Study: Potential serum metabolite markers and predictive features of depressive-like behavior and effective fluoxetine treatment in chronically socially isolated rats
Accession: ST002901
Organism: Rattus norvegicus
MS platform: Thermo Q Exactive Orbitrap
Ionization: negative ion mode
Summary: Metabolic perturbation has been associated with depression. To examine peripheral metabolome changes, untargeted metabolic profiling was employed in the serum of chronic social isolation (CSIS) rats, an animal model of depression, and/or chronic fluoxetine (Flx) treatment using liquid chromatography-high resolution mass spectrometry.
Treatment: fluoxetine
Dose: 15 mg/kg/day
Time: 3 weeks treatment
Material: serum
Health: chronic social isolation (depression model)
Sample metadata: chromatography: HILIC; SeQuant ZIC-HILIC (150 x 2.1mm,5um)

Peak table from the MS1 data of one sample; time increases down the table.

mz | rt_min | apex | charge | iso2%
142.9740 | 9.95 | 4.0e6 | - | -
178.0648 | 9.95 | 2.5e6 | - | -
87.9732 | 9.95 | 2.5e6 | - | -
144.9711 | 9.95 | 1.2e6 | - | -
160.8432 | 10.00 | 1.2e8 | - | -
162.8402 | 10.00 | 1.1e8 | 1 | 31
197.8087 | 10.00 | 8.9e7 | - | -
195.8118 | 10.00 | 7.2e7 | - | -
199.8057 | 10.00 | 4.2e7 | - | -
201.8027 | 10.00 | 9.1e6 | - | -
158.8477 | 10.00 | 7.4e6 | - | -
193.8162 | 10.00 | 4.5e6 | - | -
140.9771 | 10.00 | 4.4e6 | - | -
72.9433 | 10.00 | 3.7e6 | - | -
166.8339 | 10.00 | 3.6e6 | - | -
135.0312 | 10.00 | 3.4e6 | - | -
193.9797 | 10.00 | 3.1e6 | - | -
161.8435 | 10.00 | 3.0e6 | - | -
89.9703 | 10.00 | 1.9e6 | - | -
196.8120 | 10.00 | 1.6e6 | - | -
248.9795 | 10.00 | 1.2e6 | - | -
82.9723 | 10.00 | 1.1e6 | - | -
301.9824 | 10.00 | 1.1e6 | - | -
123.9505 | 10.00 | 9.9e5 | - | -
462.9890 | 10.00 | 9.6e5 | - | -
125.9476 | 10.00 | 9.6e5 | - | -
200.8060 | 10.00 | 9.1e5 | - | -
330.4814 | 10.00 | 8.9e5 | - | -
172.8432 | 10.00 | 8.4e5 | - | -
174.8403 | 10.00 | 8.3e5 | - | -
250.9764 | 10.00 | 8.2e5 | - | -
464.9860 | 10.00 | 7.9e5 | 1 | -
203.7995 | 10.00 | 7.6e5 | - | -
328.4843 | 10.00 | 7.4e5 | - | -
299.9855 | 10.00 | 7.3e5 | - | -
190.0228 | 10.00 | 7.1e5 | - | -
356.9827 | 10.00 | 7.1e5 | - | -
460.9923 | 10.00 | 7.1e5 | - | -
125.8743 | 10.00 | 7.1e5 | - | -
82.9545 | 10.00 | 6.4e5 | - | -
